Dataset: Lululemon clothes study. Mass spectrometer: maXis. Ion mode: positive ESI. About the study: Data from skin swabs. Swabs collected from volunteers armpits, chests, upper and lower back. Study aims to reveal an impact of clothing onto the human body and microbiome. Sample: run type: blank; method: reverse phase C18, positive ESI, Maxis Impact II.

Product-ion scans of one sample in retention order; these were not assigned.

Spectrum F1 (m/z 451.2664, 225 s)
155.109   197
161.089   124
167.111   131
169.087   135
189.114   150
196.144   128
227.136   208
245.140   303
249.107   128
249.157   208
254.101   135
279.160   150
287.164   124
288.154   135
335.181   175
336.233   124
431.228   186
432.260   200
433.245   150
449.182   153
449.247   478
451.266   999

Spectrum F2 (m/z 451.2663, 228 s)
125.058   139
125.089   148
127.077   207
129.054   139
143.109   156
175.148   148
225.119   164
227.128   329
242.054   156
245.138   219
261.134   148
277.153   152
283.193   156
312.167   148
344.130   148
376.074   148
431.189   143
431.233   333
432.238   148
436.339   173
449.252   274
451.267   999

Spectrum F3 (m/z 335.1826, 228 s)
99.045   70
107.086   67
115.079   103
137.061   67
147.081   67
159.040   67
163.025   81
165.135   73
168.073   124
181.112   78
183.108   108
207.086   70
211.057   73
236.163   73
251.065   86
253.152   70
257.071   73
277.152   81
292.122   81
317.175   81
333.161   73
335.184   999

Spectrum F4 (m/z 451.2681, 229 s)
107.086   101
125.096   105
163.077   98
165.130   101
167.073   101
222.146   98
267.175   101
279.123   124
307.147   117
308.143   124
309.167   105
310.255   101
321.145   117
324.182   101
335.151   108
343.170   127
403.189   114
415.172   149
417.221   146
433.231   162
449.249   330
451.266   999

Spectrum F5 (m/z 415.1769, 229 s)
107.088   227
123.046   409
151.038   305
167.104   246
179.033   318
189.093   221
195.107   227
213.117   227
214.102   227
253.143   298
255.130   240
263.129   999
299.228   234
303.087   266
305.186   240
323.179   253
360.701   246
383.208   240
387.179   234
396.245   298
397.167   292
413.175   272

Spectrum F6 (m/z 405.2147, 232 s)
109.065   221
123.079   279
125.098   285
157.067   238
157.086   238
167.068   221
183.109   261
213.113   389
214.108   308
217.104   296
217.146   209
218.109   232
227.125   505
228.132   215
231.119   546
243.125   523
245.096   209
245.137   459
364.098   209
387.200   999
403.221   238
405.217   447

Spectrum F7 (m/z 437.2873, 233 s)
125.095   117
194.113   92
195.106   115
197.118   92
218.128   92
236.050   92
238.138   169
239.147   92
243.121   86
251.162   132
261.030   86
329.135   92
364.178   92
391.200   92
403.214   100
411.150   100
417.249   100
421.197   89
435.197   140
435.235   573
435.269   372
437.290   999

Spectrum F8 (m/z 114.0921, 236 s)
102.026   66
114.092   999

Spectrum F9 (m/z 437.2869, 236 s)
109.071   171
141.103   171
167.060   150
173.111   175
189.124   231
207.155   191
211.176   162
217.150   171
221.032   175
247.130   183
267.169   146
281.099   146
301.015   146
377.226   175
410.157   162
417.245   235
419.281   219
429.167   150
435.194   187
435.236   670
435.264   398
437.284   999

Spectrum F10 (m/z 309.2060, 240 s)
105.069   460
107.133   650
119.091   539
123.126   444
125.033   460
127.075   460
129.099   476
151.122   460
153.092   698
159.085   555
187.113   444
189.127   571
192.101   460
211.181   539
213.127   476
222.063   682
265.140   698
273.140   999
273.179   571
275.210   460
291.198   698
307.188   587

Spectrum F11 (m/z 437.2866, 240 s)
109.100   153
110.105   163
193.079   158
198.151   181
219.108   153
261.109   335
268.012   172
280.127   158
281.176   163
285.174   172
295.152   158
354.262   153
377.225   246
381.655   153
401.262   158
417.259   228
421.261   163
435.196   223
435.237   790
435.268   999
435.655   181
437.288   990

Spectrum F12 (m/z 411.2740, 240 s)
85.028   211
99.046   237
105.067   243
123.077   288
124.080   237
125.098   243
143.105   468
145.106   218
171.104   243
179.067   218
183.103   243
184.082   230
189.129   423
195.102   371
200.172   211
276.142   224
290.141   250
335.229   205
353.232   243
359.231   218
409.166   230
409.254   999

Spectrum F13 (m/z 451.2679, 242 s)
105.033   98
163.072   96
193.051   98
213.115   85
225.153   87
233.128   83
245.139   89
246.101   94
253.071   98
265.167   92
335.180   293
336.187   98
357.124   83
377.197   92
393.217   107
413.256   83
431.257   219
433.256   92
434.263   83
449.208   141
449.256   136
451.268   999

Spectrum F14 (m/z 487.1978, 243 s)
133.064   33
147.080   46
177.055   90
178.044   35
178.062   57
183.103   38
185.094   42
187.077   30
191.068   46
203.071   40
223.070   31
245.084   34
249.109   32
261.109   107
265.136   30
271.093   39
293.103   32
325.143   999
326.147   189
484.306   44
485.235   60
485.299   30

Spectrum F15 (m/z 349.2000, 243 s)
83.090   35
107.089   41
129.985   39
139.117   41
147.080   37
173.069   35
175.110   35
175.142   36
179.149   48
189.087   40
205.167   41
232.133   43
249.146   42
251.128   36
267.839   43
276.214   53
293.204   46
315.216   41
332.182   40
333.204   56
347.179   53
349.197   999

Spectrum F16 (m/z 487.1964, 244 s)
99.042   287
125.058   287
177.053   508
183.130   295
220.099   295
241.112   311
245.074   287
257.144   287
261.105   565
265.021   279
265.136   344
291.152   319
325.139   999
326.152   606
387.140   287
401.116   311
432.228   303
435.241   295
451.263   418
470.175   279
485.237   672
485.278   516

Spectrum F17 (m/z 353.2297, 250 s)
93.069   92
123.117   94
125.083   77
137.087   132
151.118   77
155.108   97
173.148   72
179.140   72
181.112   77
199.133   77
207.141   70
217.165   99
285.160   85
287.210   92
312.086   77
315.200   70
324.223   72
335.150   137
337.169   77
337.236   107
351.216   214
353.230   999

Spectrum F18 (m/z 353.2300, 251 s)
95.078   167
107.088   172
135.116   148
153.053   148
161.094   139
167.104   191
177.093   139
177.170   191
193.082   158
203.065   296
207.052   139
209.117   148
213.157   186
233.149   229
243.164   153
251.170   158
254.167   172
276.172   205
281.119   182
351.179   167
351.218   244
353.229   999

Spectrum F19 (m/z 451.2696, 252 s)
95.051   116
99.045   127
153.082   134
165.089   113
167.087   127
198.076   113
227.128   116
239.132   113
249.144   120
251.124   130
251.157   130
275.200   144
293.191   148
335.180   162
347.184   109
365.178   130
416.282   116
427.115   130
433.254   123
449.209   127
449.251   756
451.266   999

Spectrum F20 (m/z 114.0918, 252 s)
102.435   23
114.091   999

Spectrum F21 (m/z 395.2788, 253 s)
95.086   338
119.091   268
127.068   299
165.127   527
166.091   291
175.041   511
181.109   307
185.116   299
189.124   283
209.151   566
225.145   307
249.182   268
295.184   260
301.195   299
315.201   307
333.209   283
349.226   291
351.177   346
357.238   260
359.263   338
387.157   307
393.219   999

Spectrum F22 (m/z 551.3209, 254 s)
104.104   327
109.105   472
111.083   281
167.096   318
183.101   527
195.113   363
237.088   309
262.148   291
263.120   281
279.156   309
306.081   291
313.181   300
313.209   300
325.165   354
329.197   309
337.026   300
446.771   409
515.315   309
533.300   463
548.352   291
549.292   999
551.322   908

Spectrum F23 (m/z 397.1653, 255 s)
99.045   140
111.079   156
147.040   130
151.037   153
163.037   148
165.125   100
175.038   350
176.045   118
184.098   92
187.111   105
189.054   171
189.087   92
245.083   148
245.118   733
246.123   140
279.142   95
327.088   279
359.256   105
361.238   227
381.198   100
395.204   107
397.164   999

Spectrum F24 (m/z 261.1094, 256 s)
97.027   157
111.077   89
113.103   89
115.073   93
119.043   93
135.080   123
153.093   104
158.085   153
175.150   108
187.105   130
199.133   112
199.170   101
202.087   78
220.050   101
226.219   101
227.154   108
243.092   89
243.123   82
245.099   112
258.020   86
259.099   93
261.109   999

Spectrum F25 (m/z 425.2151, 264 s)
89.062   150
95.014   150
96.087   150
101.065   150
105.021   169
143.104   294
159.112   174
161.104   154
161.132   154
204.044   265
205.052   338
211.135   183
217.021   159
245.163   159
269.168   183
306.127   154
357.096   217
379.182   222
409.288   241
414.144   154
423.229   333
425.221   999

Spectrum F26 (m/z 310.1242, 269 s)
100.022   318
107.088   141
116.018   210
118.030   169
139.120   145
154.124   145
155.112   141
166.957   999
167.137   137
179.104   218
195.116   133
197.996   145
205.959   153
211.169   346
211.251   169
223.018   141
254.061   334
290.200   189
291.193   137
293.214   234
308.201   137
310.123   173

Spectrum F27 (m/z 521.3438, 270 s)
109.102   371
124.118   188
139.076   223
163.115   211
179.076   194
219.141   211
221.151   337
238.123   245
251.164   183
261.149   200
267.153   434
324.215   194
329.143   217
335.193   188
359.175   211
384.689   200
399.233   188
461.300   354
463.119   200
519.290   571
519.326   245
521.344   999

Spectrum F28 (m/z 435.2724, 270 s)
105.072   43
133.103   42
151.073   76
159.113   55
209.160   56
214.091   48
227.125   86
228.129   46
233.116   52
260.130   47
275.164   51
289.139   43
304.136   46
305.179   43
317.174   55
326.137   56
379.283   44
403.114   44
418.270   47
427.070   46
433.258   229
435.271   999

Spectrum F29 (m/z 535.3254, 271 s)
99.078   148
115.116   148
119.087   143
141.098   179
176.995   152
191.104   166
192.074   143
229.122   143
232.104   224
245.136   166
259.071   148
260.101   157
327.145   148
415.231   157
431.253   148
477.231   157
477.270   273
497.291   184
501.324   166
517.313   170
533.304   614
535.321   999

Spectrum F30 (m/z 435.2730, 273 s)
99.045   57
125.095   41
147.115   40
155.069   48
162.071   39
164.034   42
178.118   44
195.094   39
197.155   47
209.155   39
227.126   93
229.142   75
235.133   70
245.142   40
279.163   40
306.165   42
399.238   61
400.255   39
415.266   67
417.254   54
433.255   264
435.271   999

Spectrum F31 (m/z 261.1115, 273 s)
97.100   159
133.069   125
137.061   131
163.117   119
169.069   148
179.111   91
184.129   125
186.064   114
193.091   148
199.089   136
199.140   114
203.142   142
214.118   131
221.109   85
225.146   114
229.138   125
240.140   165
243.233   85
244.156   216
245.191   79
261.109   999

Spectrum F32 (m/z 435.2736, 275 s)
105.072   60
107.090   72
111.085   64
133.108   74
163.077   68
171.105   96
184.072   68
189.114   64
201.095   74
219.138   66
229.142   113
245.136   100
283.129   66
303.137   64
317.218   66
335.181   105
381.238   66
397.452   66
399.239   183
403.226   66
433.252   199
435.272   999

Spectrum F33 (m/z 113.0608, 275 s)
82.030   78
113.058   999

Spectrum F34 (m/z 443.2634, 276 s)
97.067   295
125.098   278
137.091   278
181.121   313
217.145   625
227.130   382
228.124   278
233.089   330
276.152   313
283.151   417
296.191   287
299.163   278
320.144   287
340.133   278
369.247   287
409.216   434
409.259   469
411.231   469
425.252   739
426.255   295
441.214   999
443.269   321

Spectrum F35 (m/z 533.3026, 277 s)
104.125   232
177.053   478
191.047   232
207.138   239
217.118   232
221.129   253
227.130   429
291.191   267
293.148   239
321.178   253
327.183   239
333.190   267
345.190   345
369.224   295
403.215   246
457.279   253
479.340   310
497.261   289
513.305   260
515.291   324
531.305   289
533.308   999

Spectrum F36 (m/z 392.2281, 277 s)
85.103   128
93.071   111
109.063   138
111.083   118
113.060   999
114.065   159
119.087   187
141.126   128
155.107   118
187.075   118
197.080   121
211.129   124
239.166   111
254.095   121
267.085   114
295.225   194
357.137   118
373.228   159
375.208   152
375.230   152
377.266   404
381.190   121

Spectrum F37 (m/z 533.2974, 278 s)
99.046   348
125.094   321
139.076   321
184.072   477
245.149   367
267.176   330
293.193   449
345.171   486
369.223   422
387.237   431
388.240   330
401.257   394
419.246   367
437.242   422
495.326   321
513.265   348
514.298   394
515.286   541
517.299   330
531.249   578
531.287   578
533.302   999

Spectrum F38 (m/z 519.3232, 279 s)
137.098   241
143.104   157
163.048   165
245.139   610
248.167   157
249.141   207
254.088   174
277.145   178
283.167   157
290.172   174
341.191   186
359.241   174
364.223   237
369.225   229
373.217   199
377.206   178
387.237   165
483.266   174
499.290   195
501.306   360
517.310   372
519.325   999

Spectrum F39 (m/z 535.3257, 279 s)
85.062   138
107.096   180
125.094   149
184.071   165
235.135   218
267.126   138
329.164   172
329.198   153
343.125   142
343.164   149
387.239   195
417.223   142
419.238   471
420.253   153
477.234   142
477.286   176
501.321   176
515.266   226
518.318   180
533.309   509
533.358   145
535.324   999

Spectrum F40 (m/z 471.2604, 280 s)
121.064   126
135.115   298
137.130   165
145.101   182
163.113   207
171.096   179
173.119   175
189.110   207
209.117   200
227.127   880
228.109   172
229.142   137
245.137   715
246.141   301
261.107   200
283.154   337
428.281   151
436.275   130
449.134   126
453.247   999
454.243   358
460.768   126

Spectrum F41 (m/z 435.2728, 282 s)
95.086   101
97.122   101
109.100   139
111.050   107
143.113   132
163.112   104
169.119   117
217.144   195
223.124   107
227.130   173
228.137   104
229.138   132
245.141   167
273.034   113
293.175   167
399.237   199
416.229   126
417.256   139
420.290   107
425.207   107
433.258   334
435.271   999

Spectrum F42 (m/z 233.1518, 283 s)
124.118   56
127.116   72
133.099   69
139.116   51
189.047   51
190.163   61
197.136   64
215.136   49
216.221   49
233.152   999

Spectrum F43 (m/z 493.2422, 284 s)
99.047   56
105.070   52
141.090   64
179.106   53
205.165   61
207.141   78
213.090   58
221.112   58
248.187   50
266.109   52
320.209   55
341.138   49
410.182   49
441.291   58
455.442   56
458.284   52
475.303   58
477.334   56
479.309   84
491.256   56
491.301   107
493.240   999

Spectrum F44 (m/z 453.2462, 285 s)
95.051   114
99.047   114
105.072   118
107.067   135
107.088   121
151.082   114
164.116   145
174.119   118
179.107   128
219.112   124
227.130   242
243.145   124
248.096   128
279.139   118
324.227   121
337.133   131
398.263   121
433.212   161
451.231   269
451.266   293
451.301   323
453.249   999

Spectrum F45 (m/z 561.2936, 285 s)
111.046   493
125.096   467
167.106   882
189.109   661
205.153   454
227.128   804
228.140   584
253.124   467
255.137   545
312.163   558
337.173   571
373.218   999
397.216   506
401.223   804
415.236   843
481.277   493
523.309   467
525.191   467
526.289   467
541.343   623
543.322   804
545.361   558

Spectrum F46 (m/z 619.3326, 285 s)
125.099   374
185.082   285
190.114   360
227.129   415
231.123   380
233.154   265
245.133   313
269.129   251
337.177   285
344.238   265
381.252   251
393.230   340
395.211   333
397.221   489
413.210   367
413.238   394
415.233   999
581.291   897
582.345   313
583.356   251
584.305   251
617.357   394

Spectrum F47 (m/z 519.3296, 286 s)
141.095   83
157.085   91
159.078   109
166.096   80
221.118   96
251.119   106
263.124   83
293.169   83
301.212   93
333.156   111
344.152   96
351.187   91
393.227   96
402.243   98
419.229   93
461.279   98
467.256   173
471.285   93
501.314   106
517.274   124
517.312   217
519.328   999

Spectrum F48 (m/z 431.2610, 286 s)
79.058   546
95.084   584
99.104   641
117.070   641
135.119   603
157.087   660
161.071   565
168.102   565
191.103   697
213.119   565
215.147   584
227.131   603
229.086   603
229.125   622
233.113   999
269.139   622
277.143   565
293.125   565
357.200   565
376.086   565
411.110   584
429.276   660

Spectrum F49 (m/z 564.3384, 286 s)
109.082   261
123.042   440
137.093   268
175.116   261
213.115   589
231.128   291
267.162   328
276.086   276
293.171   335
387.238   403
401.214   358
415.233   380
420.262   283
443.728   306
447.265   470
465.282   611
506.326   470
529.306   716
546.303   425
547.320   567
561.340   999
562.325   328

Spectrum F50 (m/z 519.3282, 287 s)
121.101   80
165.099   99
171.113   83
219.138   123
223.130   128
224.074   99
265.179   80
267.139   116
293.176   97
325.205   123
338.263   88
354.735   88
419.236   107
447.276   114
463.269   99
483.323   107
500.290   97
501.320   97
502.310   194
517.275   156
517.314   199
519.330   999

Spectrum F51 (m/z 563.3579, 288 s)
95.049   110
105.074   116
153.055   132
165.107   103
209.124   106
218.138   113
263.199   119
309.203   110
345.124   103
377.222   153
391.207   128
400.698   119
447.271   113
448.271   110
459.274   106
513.810   106
514.298   138
541.303   103
544.318   153
561.292   250
561.343   257
563.356   999

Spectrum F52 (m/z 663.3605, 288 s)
171.103   276
189.110   552
213.113   289
227.127   999
228.136   342
245.142   283
387.230   348
397.227   276
415.232   611
417.238   361
429.260   335
430.254   361
437.210   283
439.229   585
457.234   355
475.213   302
475.254   756
476.256   440
599.337   401
627.335   585
645.340   618
660.394   368

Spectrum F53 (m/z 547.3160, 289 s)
115.075   388
125.097   999
142.086   423
145.102   411
265.128   400
281.174   494
309.161   400
324.096   400
335.209   411
346.098   411
355.208   482
395.219   564
415.234   776
422.755   423
429.253   400
473.253   411
501.292   459
509.264   576
527.313   423
545.261   400
545.304   823
545.337   635

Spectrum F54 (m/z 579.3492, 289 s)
109.059   238
139.110   265
163.112   272
177.115   245
181.093   272
213.107   238
237.146   245
269.137   639
319.178   258
333.200   489
335.219   781
336.219   251
421.196   394
436.238   272
443.288   238
542.305   231
554.287   231
559.331   347
576.309   279
576.341   360
577.335   999
579.351   979

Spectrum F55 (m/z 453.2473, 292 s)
139.063   310
151.107   240
167.145   302
169.128   271
195.134   271
207.068   256
215.147   294
227.147   302
230.148   232
237.186   294
257.162   232
285.183   256
324.691   240
347.243   248
350.677   287
383.236   263
401.239   240
420.276   271
437.225   232
439.268   302
451.232   349
451.263   999

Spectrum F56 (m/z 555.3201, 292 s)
95.048   400
110.069   422
139.014   477
141.093   755
161.134   477
189.112   588
225.109   444
227.131   411
227.163   411
245.143   821
246.154   477
282.140   400
297.149   433
319.185   433
346.153   422
362.242   466
521.335   466
535.306   422
537.726   466
539.344   999
542.367   400
552.345   444

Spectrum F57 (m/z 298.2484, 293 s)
121.103   486
125.018   430
125.097   444
127.111   874
133.059   361
135.118   361
137.102   430
149.136   361
155.107   416
161.078   375
169.089   402
189.116   416
195.103   500
203.184   402
205.118   652
206.192   458
237.182   361
261.166   361
265.141   500
279.198   874
279.230   999
290.147   402

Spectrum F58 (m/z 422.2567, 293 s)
83.051   773
123.068   467
126.102   467
152.105   467
167.098   467
172.093   628
209.124   467
225.124   483
230.133   483
230.156   725
247.117   757
248.129   516
261.144   483
279.244   548
287.194   483
289.171   564
325.212   661
361.177   580
402.277   483
405.204   516
420.246   580
422.262   999

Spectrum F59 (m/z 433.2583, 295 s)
133.066   999
133.109   102
151.085   85
155.108   93
179.124   102
191.065   85
208.088   107
243.112   96
263.129   96
271.253   88
282.165   128
289.146   102
297.133   422
298.133   286
311.129   99
349.158   96
397.230   112
397.266   104
413.251   85
431.198   128
431.287   91
433.258   796

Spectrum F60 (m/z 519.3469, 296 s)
107.086   473
127.120   399
133.101   442
143.105   399
159.118   378
163.107   389
199.199   431
217.141   452
231.111   410
275.154   378
304.150   368
346.176   389
359.240   999
360.250   652
363.216   746
383.260   368
467.307   389
472.254   399
487.254   368
502.335   410
517.287   399
517.315   925
